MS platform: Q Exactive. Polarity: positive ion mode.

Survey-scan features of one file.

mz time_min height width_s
174.085 7.45 3.4e6 15
145.100 7.45 3.0e6 15
262.092 7.45 1.4e6 18
191.105 7.45 1.2e6 13
444.150 7.45 9.1e5 15
127.076 7.45 5.1e5 15
454.177 7.47 1.4e6 15
189.087 7.50 2.1e6 13
263.076 7.52 1.1e7 24
245.065 7.52 2.8e6 24
378.139 7.52 2.0e6 33
321.129 7.52 6.8e5 25
285.058 7.55 7.5e5 23
382.134 7.57 6.4e5 22
162.113 7.65 7.2e6 14
206.102 7.65 5.0e6 15
89.034 7.67 4.0e6 10
230.027 7.70 4.5e6 26
225.072 7.70 4.1e6 26
146.118 7.70 1.6e6 12
208.045 7.70 1.6e6 26
327.103 7.70 7.2e5 24
246.001 7.70 5.3e5 24
190.035 7.72 2.8e6 24
144.029 7.72 5.9e5 24
124.087 7.75 5.0e5 120
155.045 7.82 3.8e6 15
173.056 7.82 1.5e6 20
124.100 7.82 1.1e6 46
292.113 7.82 7.7e5 15
288.119 7.85 2.1e6 12
195.038 7.85 1.6e6 15
274.103 7.87 1.5e6 17
207.061 7.97 6.6e5 36
366.132 7.97 6.3e5 15
122.084 8.00 5.7e6 36
117.074 8.00 1.5e6 12
166.053 8.05 1.4e7 15
250.105 8.05 9.3e5 13
306.129 8.05 8.8e5 15
149.027 8.05 7.8e5 15
172.067 8.07 1.9e7 13
154.044 8.07 1.4e6 13
174.063 8.07 9.5e5 13
171.064 8.10 8.6e5 13
185.056 8.19 1.1e6 13
203.066 8.22 4.7e6 15
354.102 8.24 2.5e6 22
344.090 8.27 6.5e5 13
296.097 8.27 6.4e5 25
247.057 8.29 1.3e7 12
204.087 8.29 2.6e6 13
173.021 8.29 6.7e5 12
269.039 8.32 1.2e6 19
314.053 8.32 1.0e6 12
391.080 8.32 5.3e5 12
298.093 8.37 7.2e6 16
297.097 8.37 1.8e6 15
281.067 8.37 5.1e5 16
219.097 8.39 4.5e6 15
303.049 8.42 2.4e6 21
171.113 8.42 1.7e6 86
495.139 8.42 8.6e5 18
252.144 8.42 6.0e5 15
319.023 8.44 6.5e5 21
302.052 8.44 6.3e5 21
257.076 8.49 2.7e6 13
214.032 8.49 1.3e6 13
166.071 8.49 7.0e5 21
212.095 8.51 3.8e7 27
174.040 8.51 1.2e7 9
192.050 8.51 1.2e7 13
232.043 8.51 5.2e6 7
210.061 8.51 2.7e6 7
209.077 8.51 2.3e6 10
208.045 8.51 2.0e6 9
155.045 8.51 1.9e6 12
89.034 8.51 1.9e6 22
291.051 8.51 1.8e6 7
308.078 8.51 1.7e6 7
176.055 8.51 1.4e6 7
247.092 8.51 1.4e6 12
104.071 8.51 1.3e6 44
146.045 8.51 9.5e5 7
156.029 8.51 9.2e5 15
221.113 8.51 9.1e5 16
313.033 8.51 8.3e5 9
250.092 8.51 7.9e5 32
195.061 8.51 7.5e5 24
148.061 8.51 7.4e5 18
234.077 8.51 6.8e5 44
239.139 8.51 6.6e5 27
144.029 8.51 6.2e5 25
233.077 8.51 5.8e5 28
280.102 8.51 5.5e5 12
191.066 8.54 1.6e6 16
336.053 8.54 7.4e5 13
147.029 8.54 6.2e5 7
713.066 8.56 3.5e6 10
711.068 8.56 3.0e6 10
717.060 8.56 1.7e6 10
338.050 8.56 1.5e6 10
709.071 8.56 1.5e6 10
132.077 8.56 1.3e6 6
107.065 8.56 1.2e6 7
340.047 8.56 1.2e6 10
446.053 8.56 8.0e5 9
444.056 8.56 7.2e5 10
177.043 8.56 5.4e5 10
120.066 8.59 2.7e7 10
104.107 8.59 2.0e7 9
102.055 8.59 4.2e6 15
74.060 8.59 2.1e6 10
265.066 8.59 1.0e6 10
248.040 8.59 8.9e5 12
499.056 8.59 6.5e5 9
448.050 8.59 5.9e5 10
124.073 8.59 5.3e5 12
165.088 8.61 4.6e7 13
156.077 8.61 2.9e7 12
125.076 8.61 1.6e7 10
118.079 8.61 3.6e6 12
86.060 8.61 2.0e6 6
164.085 8.61 1.6e6 12
78.067 8.61 1.5e6 12
110.071 8.61 9.1e5 12
270.148 8.61 7.2e5 31
164.091 8.61 6.0e5 12
114.055 8.64 5.9e5 12
132.066 8.66 1.0e8 13
104.107 8.66 2.3e7 12
133.069 8.66 6.0e6 13
125.000 8.66 5.6e5 6
203.066 8.69 1.7e7 19
118.086 8.69 2.8e6 38
94.062 8.69 1.1e6 6
265.111 8.69 1.0e6 35
184.073 8.69 5.2e5 37
258.110 8.71 1.3e8 18
185.056 8.71 2.1e6 19
310.113 8.74 7.8e5 18
125.000 8.74 6.2e5 12
258.121 8.76 8.6e5 15
90.055 8.78 1.9e6 9
251.124 8.78 1.1e6 16
225.048 8.78 1.1e6 19
280.092 8.78 1.0e6 16
129.066 8.78 7.4e5 16
130.063 8.81 8.8e5 12
441.162 8.83 2.6e7 13
94.062 8.83 2.3e6 12
666.131 8.88 1.4e6 15
232.043 8.91 5.1e5 9
84.044 8.96 2.2e6 6
146.093 9.01 1.4e6 13
148.073 9.06 1.5e8 7
130.050 9.06 1.5e8 7
147.077 9.06 4.0e6 7
170.055 9.11 3.4e6 9
132.065 9.11 2.2e6 25
130.010 9.11 8.5e5 12
295.139 9.11 5.8e5 9
348.070 9.13 3.4e6 20
130.089 9.13 1.2e6 16
508.123 9.15 6.0e5 9
148.073 9.18 3.5e8 15
130.050 9.18 3.0e8 15
131.047 9.18 6.5e7 18
149.077 9.18 2.1e7 16
84.044 9.18 1.5e7 12
171.076 9.18 1.3e7 18
147.077 9.18 8.6e6 15
102.068 9.18 4.6e6 18
126.022 9.18 9.2e5 15
664.115 9.20 6.6e6 13
136.062 9.20 5.5e5 20
170.058 9.23 6.2e5 15
130.041 9.23 5.6e5 12
848.132 9.23 5.5e5 13
131.043 9.23 5.0e5 9
130.045 9.25 2.2e6 18
131.118 9.25 1.3e6 12
130.090 9.25 8.8e5 6
148.122 9.25 8.5e5 19
130.056 9.25 8.2e5 19
131.042 9.25 5.1e5 18
141.018 9.30 2.4e6 7
148.068 9.30 1.1e6 10
493.110 9.30 1.0e6 13
90.055 9.30 6.5e5 12
133.061 9.32 6.8e7 13
87.055 9.32 4.8e6 10
134.064 9.32 3.4e6 12
116.034 9.32 2.3e6 12
134.058 9.32 1.2e6 15
368.082 9.32 8.7e5 16
74.023 9.32 7.0e5 13
394.078 9.32 5.2e5 20
233.076 9.35 6.6e6 13
104.071 9.35 1.9e6 9
255.016 9.35 9.6e5 19
174.040 9.35 9.2e5 17
293.097 9.35 5.4e5 20
210.061 9.35 5.4e5 19
129.018 9.37 2.0e6 16
177.039 9.40 1.7e7 16
361.056 9.40 9.9e6 20
383.038 9.40 7.5e6 17
423.110 9.40 6.0e6 13
378.083 9.40 5.0e6 20
141.018 9.40 3.3e6 10
360.060 9.40 2.6e6 20
194.066 9.40 2.3e6 17
377.087 9.40 1.3e6 20
420.106 9.40 1.0e6 12
251.069 9.40 9.4e5 13
237.006 9.40 8.5e5 17
743.088 9.40 8.4e5 17
399.012 9.40 7.1e5 20
373.037 9.40 5.8e5 17
430.064 9.40 5.7e5 19
104.071 9.42 2.8e6 9
382.042 9.42 1.9e6 17
192.050 9.42 1.4e6 19
95.013 9.42 1.3e6 16
191.066 9.42 1.2e6 16
276.998 9.42 9.1e5 19
76.039 9.42 7.0e5 6
232.042 9.42 5.0e5 20
199.021 9.47 2.8e6 16
375.040 9.47 5.9e5 26
106.050 9.49 1.0e7 4
76.039 9.49 4.0e6 7
224.076 9.49 1.9e6 13
102.055 9.49 1.7e6 28
190.071 9.49 6.1e5 9
166.071 9.49 5.7e5 22
131.053 9.52 3.5e6 4
311.095 9.52 1.6e6 10
88.039 9.52 1.1e6 9
79.043 9.52 6.1e5 9
308.090 9.54 1.9e8 10
110.057 9.54 5.6e6 7
216.063 9.54 2.4e6 13
162.076 9.54 2.4e6 12
179.048 9.54 2.3e6 10
76.021 9.54 1.4e6 9
233.059 9.54 1.2e6 10
180.087 9.54 1.1e6 13
83.060 9.54 5.9e5 85
162.022 9.54 5.6e5 12
76.020 9.54 5.0e5 10
131.053 9.59 6.0e6 12
399.144 9.59 5.5e6 15
330.072 9.59 4.7e6 9
508.110 9.59 1.2e6 7
130.055 9.59 7.9e5 18
252.107 9.62 1.7e6 13
615.173 9.62 9.7e5 9
346.046 9.62 6.9e5 9
148.060 9.64 2.4e8 16
149.064 9.64 1.4e7 16
84.044 9.64 1.3e7 15
102.055 9.64 9.9e6 10
131.053 9.64 6.1e6 16
154.074 9.64 5.1e6 13
136.064 9.64 1.2e6 18
491.157 9.66 2.2e6 13
130.045 9.66 8.0e5 15
513.139 9.69 1.3e6 12
131.034 9.71 1.3e6 18
148.014 9.71 7.7e5 10
184.073 9.74 3.9e8 16
118.086 9.74 2.0e6 26
125.000 9.74 1.7e6 13
185.071 9.74 1.4e6 9
98.984 9.74 7.1e5 19
367.139 9.76 3.2e7 13
389.120 9.76 1.2e6 12
161.128 9.76 1.0e6 10
148.068 9.76 5.2e5 15
84.044 9.79 8.2e6 9
206.055 9.79 3.4e6 18
184.139 9.79 1.3e6 13
222.029 9.79 6.2e5 16
427.106 9.79 5.7e5 10
395.160 9.79 5.4e5 18
185.071 9.81 9.8e5 12
262.050 9.84 4.2e6 41
148.073 9.86 4.2e6 16
161.128 9.86 1.1e6 7
134.045 9.91 1.4e6 7
139.055 9.93 1.2e6 9
263.087 9.93 1.1e6 18
378.068 9.93 1.1e6 12
118.086 9.96 2.2e6 87
84.044 9.96 2.2e6 10
356.086 10.01 7.5e5 13
320.073 10.01 6.2e5 12
367.016 10.01 5.8e5 12
173.021 10.03 7.3e6 12
195.003 10.03 1.7e6 13
345.034 10.03 9.5e5 10
148.073 10.06 3.1e6 30
166.071 10.11 1.7e7 21
428.036 10.13 4.6e6 16
84.044 10.13 8.4e5 9
250.092 10.18 1.1e6 13
245.113 10.23 5.9e5 15
609.086 10.28 8.9e5 13
608.089 10.28 7.7e5 15
104.107 10.31 1.3e6 59
136.062 10.31 5.1e5 51
191.066 10.33 7.8e5 20
230.066 10.33 6.1e5 17
265.103 10.33 5.5e5 79
293.097 10.36 6.7e6 14
249.045 10.41 3.8e6 15
231.097 10.48 9.4e5 15
165.088 10.66 1.6e6 36
263.123 10.68 1.1e7 12
231.011 10.71 5.6e5 14
156.077 10.73 8.6e5 33
335.073 10.73 8.0e5 11
223.075 10.73 5.8e5 11
203.053 10.76 2.4e6 11
244.079 10.76 1.0e6 11
104.107 10.94 1.0e6 33
273.037 10.99 5.9e5 21
136.062 11.04 1.7e6 6
138.056 11.04 5.0e5 6
529.970 11.09 1.3e6 16
570.998 11.09 1.1e6 18
508.003 11.11 1.3e7 18
212.095 11.11 8.5e6 67
136.062 11.14 2.9e6 25
737.993 11.14 1.1e6 15
210.061 11.14 5.8e5 12
226.056 11.16 6.6e6 12
231.011 11.16 2.7e6 13
291.129 11.16 5.8e5 13
442.063 11.21 8.0e5 16
159.040 11.31 2.5e6 6
88.039 11.31 1.3e6 7
134.045 11.38 3.0e7 16
178.048 11.38 2.3e7 16
177.051 11.38 2.2e7 16
160.037 11.38 3.2e6 15
159.040 11.38 3.0e6 10
88.039 11.38 1.5e6 10
116.034 11.38 8.7e5 16
74.023 11.38 6.4e5 10
354.090 11.41 1.3e6 15
355.087 11.41 7.2e5 13
353.093 11.41 6.4e5 15
427.095 11.41 6.2e5 13
199.033 11.43 4.7e6 19
200.030 11.46 4.8e6 21
118.086 11.46 1.6e6 13
135.048 11.46 1.2e6 9
242.642 11.46 6.7e5 18
710.076 11.48 1.0e6 32
305.097 11.56 3.3e6 13
327.079 11.56 1.6e6 15
277.103 11.56 1.2e6 13
709.933 11.56 9.5e5 35
130.050 11.56 9.2e5 27
709.790 11.56 8.3e5 30
828.088 11.56 5.9e5 27
710.362 11.56 5.6e5 30
710.219 11.60 7.9e5 28
180.087 11.63 5.3e5 77
226.056 11.66 1.2e6 18
231.011 11.68 2.2e6 17
293.102 11.76 1.0e6 17
340.080 11.78 2.1e6 12
136.062 11.81 1.1e6 45
613.158 11.96 9.4e6 14
619.165 11.96 1.9e6 14
635.140 11.96 1.1e6 15
341.068 12.22 6.8e5 12
484.975 12.22 6.4e5 17
502.002 12.22 6.3e5 19
502.999 12.22 5.5e5 19
485.972 12.22 5.3e5 17
133.097 12.55 5.5e5 19
136.062 12.58 6.4e5 12
148.060 12.65 5.1e5 17
306.093 12.68 1.0e7 14
633.160 12.68 2.9e6 11
263.087 12.68 1.9e6 14
611.178 12.68 5.3e5 11
328.074 12.71 5.9e6 15
344.048 12.71 1.0e6 15
136.062 12.78 5.6e5 76
161.129 12.81 8.7e5 20
306.075 12.96 5.0e5 19
523.998 13.20 9.6e5 20
130.086 13.59 8.7e5 14
147.113 13.59 7.4e5 22
